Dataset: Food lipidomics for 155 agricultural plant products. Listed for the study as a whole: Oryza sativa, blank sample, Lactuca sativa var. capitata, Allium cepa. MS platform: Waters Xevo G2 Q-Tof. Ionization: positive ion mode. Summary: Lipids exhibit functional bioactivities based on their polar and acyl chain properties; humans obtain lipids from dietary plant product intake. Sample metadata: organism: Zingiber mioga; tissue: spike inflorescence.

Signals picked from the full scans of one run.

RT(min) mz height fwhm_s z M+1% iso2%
0.59 1019.5490 1.1e3 6 - - -
0.59 482.2822 1.0e3 6 - - -
0.59 328.2524 9.6e2 3 - - -
0.59 406.2535 8.9e2 13 - - -
0.59 321.2399 8.5e2 5 - - -
0.59 620.4048 8.4e2 6 - - -
0.59 357.2886 8.3e2 7 - - -
0.59 394.2978 6.1e2 3 - - -
0.61 537.2414 1.2e3 8 - - -
0.61 397.2441 6.9e2 6 - - -
0.61 289.2138 6.2e2 6 - - -
0.61 408.2630 5.9e2 10 - - -
0.61 1020.5660 5.7e2 9 - - -
0.61 1014.5943 4.0e2 8 - - -
0.61 428.2479 3.8e2 9 - - -
0.61 423.2909 3.7e2 6 - - -
0.61 180.0859 3.6e2 9 - - -
0.62 295.2288 1.9e3 3 - - -
0.62 299.1986 1.8e3 8 - - -
0.62 318.2142 9.5e2 10 - - -
0.62 271.2074 6.2e2 6 - - -
0.62 255.2156 4.8e2 5 - - -
0.63 352.2505 2.0e3 9 - - -
0.63 300.2297 1.2e3 6 - - -
0.63 390.2322 1.1e3 5 - - -
0.63 233.0452 8.0e2 9 - - -
0.63 373.2194 6.1e2 9 - - -
0.63 198.1018 5.6e2 5 - - -
0.63 318.2398 4.8e2 7 - - -
0.65 445.2623 1.8e3 9 - - -
0.65 352.2442 1.8e3 9 - - -
0.65 301.1061 7.3e2 8 - - -
0.65 430.2533 5.1e2 6 - - -
0.65 294.2188 4.6e2 4 - - -
0.65 434.2664 4.3e2 8 - - -
0.65 276.2010 3.5e2 7 - - -
0.66 335.2208 2.1e3 10 - - -
0.66 305.2103 1.3e3 8 - - -
0.66 427.3284 5.9e2 3 - - -
0.66 300.1985 5.4e2 6 - - -
0.67 421.2708 1.4e3 10 - - -
0.67 430.2815 1.2e3 2 - - -
0.67 149.1346 7.5e2 4 - - -
0.67 188.9558 5.6e2 3 - - -
0.67 621.4092 4.5e2 4 - - -
0.68 404.2336 1.9e3 3 - - -
0.68 332.2211 1.7e3 2 - - -
0.68 201.1642 1.2e3 10 - - -
0.68 352.2133 4.4e2 4 - - -
0.68 666.4086 3.6e2 8 - - -
0.68 354.2542 3.5e2 3 - - -
0.69 253.1924 4.0e2 3 - - -
0.69 412.2692 3.6e2 2 - - -
0.70 415.2562 2.1e3 4 - - -
0.70 439.2715 1.3e3 2 - - -
0.70 334.2107 1.1e3 6 - - -
0.70 622.4139 1.1e3 5 - - -
0.70 301.1112 8.4e2 2 - - -
0.70 372.2743 7.5e2 4 - - -
0.70 284.2080 6.2e2 2 - - -
0.70 291.1976 5.1e2 6 - - -
0.70 328.2465 4.9e2 3 - - -
0.70 341.2073 3.9e2 9 - - -
0.70 374.2371 3.9e2 3 - - -
0.70 334.2164 9.7e2 3 - - -
0.70 389.2508 7.6e2 5 - - -
0.70 197.0012 5.5e2 17 - - -
0.70 297.1851 5.5e2 4 - - -
0.70 623.4274 4.7e2 8 - - -
0.70 161.1334 4.7e2 11 - - -
0.70 321.2084 3.6e2 5 - - -
0.70 418.2539 1.1e3 3 - - -
0.70 530.3221 8.3e2 2 - - -
0.70 322.2452 5.0e2 1 - - -
0.71 458.3223 1.9e3 5 - - -
0.71 249.1853 7.1e2 6 - - -
0.71 405.2480 6.8e2 21 - - -
0.71 147.9327 6.7e2 18 - - -
0.71 170.1269 6.7e2 4 - - -
0.71 387.2353 6.0e2 4 - - -
0.71 337.2358 4.6e2 2 - - -
0.71 436.2762 4.4e2 4 - - -
0.71 270.2067 3.9e2 3 - - -
0.71 622.4212 1.3e3 3 - - -
0.71 408.2704 1.0e3 2 - - -
0.71 335.2291 7.8e2 3 - - -
0.71 390.2633 7.8e2 3 - - -
0.71 373.1879 7.0e2 2 - - -
0.71 288.2877 6.8e2 4 - - -
0.71 432.2724 6.6e2 2 - - -
0.71 409.2785 4.5e2 2 - - -
0.71 359.2216 4.3e2 1 - - -
0.71 173.1230 3.7e2 2 - - -
0.71 362.2720 3.7e2 3 - - -
0.71 398.2192 3.6e2 2 - - -
0.71 458.2547 3.4e2 6 - - -
0.72 458.3172 2.5e3 3 - - -
0.72 315.1968 2.2e3 5 - - -
0.72 402.2667 8.0e2 2 - - -
0.72 231.1627 6.1e2 1 - - -
0.72 464.2799 6.0e2 2 - - -
0.72 344.2832 5.9e2 2 - - -
0.72 476.3334 5.4e2 2 - - -
0.72 435.2868 5.4e2 5 - - -
0.72 336.2216 4.9e2 2 - - -
0.72 481.2861 4.8e2 4 - - -
0.72 448.2451 4.6e2 2 - - -
0.72 188.9614 4.5e2 2 - - -
0.72 171.1037 4.2e2 5 - - -
0.72 402.2251 3.7e2 2 - - -
0.72 163.1482 3.4e2 3 - - -
0.72 434.3325 3.3e2 4 - - -
0.72 420.2631 1.0e3 4 - - -
0.72 409.3140 5.7e2 4 - - -
0.72 370.2961 5.4e2 2 - - -
0.72 498.3020 4.1e2 4 - - -
0.72 489.3050 3.8e2 3 - - -
0.73 332.2235 1.9e3 5 - - -
0.73 219.1726 1.3e3 6 - - -
0.73 274.2264 5.8e2 2 - - -
0.73 373.2246 5.7e2 2 - - -
0.73 179.1477 5.1e2 2 - - -
0.73 678.3201 4.9e2 2 - - -
0.73 357.2882 4.0e2 2 - - -
0.73 440.2932 4.0e2 2 - - -
0.73 331.1901 3.3e2 2 - - -
0.73 171.1562 1.3e3 2 - - -
0.73 346.2387 1.2e3 2 - - -
0.73 368.2358 8.1e2 2 - - -
0.73 504.3509 7.8e2 6 - - -
0.73 191.1801 5.7e2 6 - - -
0.73 387.2277 5.6e2 2 - - -
0.73 177.1678 5.3e2 4 - - -
0.73 271.0949 5.1e2 2 - - -
0.73 241.1890 4.6e2 7 - - -
0.73 693.3522 3.4e2 4 - - -
0.74 386.2317 1.9e3 10 - - -
0.74 330.2618 1.4e3 4 - - -
0.74 416.2415 8.3e2 2 - - -
0.74 288.2899 7.6e2 3 - - -
0.74 692.3393 6.8e2 3 1 52 -
0.74 213.1472 6.4e2 3 - - -
0.74 433.2614 6.3e2 2 - - -
0.74 218.1573 4.9e2 2 - - -
0.74 471.2919 4.7e2 2 - - -
0.74 303.1946 1.4e3 2 - - -
0.74 411.2661 1.1e3 4 - - -
0.74 375.2069 9.9e2 2 - - -
0.74 347.2413 7.9e2 2 - - -
0.74 316.1990 5.3e2 3 - - -
0.74 450.2983 4.4e2 2 - - -
0.74 155.1082 3.8e2 5 - - -
0.74 357.2852 3.8e2 7 - - -
0.75 304.2336 2.2e3 4 - - -
0.75 354.1988 6.4e2 1 - - -
0.75 257.2276 4.4e2 6 - - -
0.75 179.1434 3.8e2 2 - - -
0.75 351.2140 1.8e3 8 - - -
0.75 476.2658 1.2e3 5 - - -
0.75 296.2012 6.9e2 2 - - -
0.75 650.4452 5.9e2 4 - - -
0.75 637.4404 4.9e2 6 - - -
0.75 384.2672 4.9e2 7 - - -
0.75 195.1365 4.5e2 5 - - -
0.75 287.2298 4.4e2 2 - - -
0.75 163.1516 4.4e2 4 - - -
0.75 407.2453 4.3e2 2 - - -
0.75 278.2213 3.7e2 2 - - -
0.75 349.2465 2.2e3 8 - - -
0.75 305.2456 1.8e3 6 - - -
0.75 364.2480 1.5e3 6 - - -
0.75 189.1607 1.0e3 2 - - -
0.75 400.2406 8.3e2 28 - - -
0.75 328.2468 7.5e2 6 - - -
0.75 421.2699 7.3e2 2 - - -
0.75 313.2335 7.0e2 6 - - -
0.75 692.3310 6.0e2 10 - - -
0.75 203.0301 4.6e2 1 - - -
0.75 439.2682 4.6e2 4 - - -
0.75 419.2466 4.4e2 4 - - -
0.75 235.1674 4.0e2 13 - - -
0.75 190.9609 3.6e2 6 - - -
0.75 155.9722 3.3e2 3 - - -
0.75 371.2427 3.3e2 3 - - -
0.76 416.2611 1.5e3 4 1 34 -
0.76 203.1804 1.5e3 7 - - -
0.76 420.2683 1.2e3 7 - - -
0.76 306.2438 6.4e2 3 - - -
0.77 397.2441 1.4e3 2 - - -
0.77 390.2522 8.2e2 2 - - -
0.77 368.2478 7.9e2 5 - - -
0.77 436.2652 6.6e2 6 - - -
0.77 228.0703 5.7e2 4 - - -
0.77 223.1686 4.8e2 13 - - -
0.77 459.3276 3.4e2 5 - - -
0.78 261.1862 1.0e3 10 - - -
0.78 287.1988 4.4e2 4 - - -
0.79 348.2553 9.2e2 11 - - -
0.79 370.2558 5.7e2 7 - - -
0.79 316.2267 3.9e2 5 - - -
